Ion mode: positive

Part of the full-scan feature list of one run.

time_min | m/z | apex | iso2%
3.03 | 784.353 | 4.9e3 | -
3.03 | 483.253 | 1.0e4 | -
3.03 | 483.451 | 6.9e3 | -
3.03 | 483.053 | 6.4e3 | -
3.03 | 770.888 | 5.3e3 | -
3.04 | 830.417 | 3.1e4 | -
3.04 | 566.600 | 2.5e4 | -
3.04 | 425.201 | 2.3e4 | -
3.04 | 608.384 | 1.0e4 | -
3.04 | 547.945 | 9.4e3 | -
3.04 | 849.393 | 6.8e3 | -
3.04 | 613.335 | 6.7e3 | -
3.04 | 603.814 | 6.6e3 | -
3.04 | 579.250 | 6.1e3 | -
3.04 | 561.276 | 5.5e3 | -
3.04 | 602.045 | 5.2e3 | -
3.04 | 604.066 | 4.8e3 | -
3.04 | 497.577 | 1.1e4 | -
3.04 | 547.267 | 8.5e3 | -
3.04 | 120.080 | 5.6e3 | -
3.05 | 527.760 | 9.8e3 | -
3.05 | 665.343 | 5.6e3 | -
3.05 | 532.916 | 2.2e4 | -
3.05 | 400.195 | 2.1e4 | -
3.05 | 498.251 | 2.0e4 | -
3.05 | 498.502 | 2.0e4 | -
3.05 | 545.563 | 4.7e3 | -
3.05 | 499.005 | 4.7e3 | -
3.06 | 779.894 | 2.9e4 | -
3.06 | 399.943 | 1.7e4 | -
3.06 | 524.942 | 1.3e4 | -
3.06 | 533.582 | 7.8e3 | -
3.06 | 397.224 | 6.4e3 | -
3.06 | 664.002 | 6.3e3 | -
3.06 | 798.866 | 6.1e3 | -
3.06 | 472.988 | 5.2e3 | -
3.06 | 258.215 | 1.5e4 | -
3.06 | 540.044 | 1.5e4 | -
3.06 | 524.935 | 1.3e4 | -
3.06 | 539.787 | 1.2e4 | -
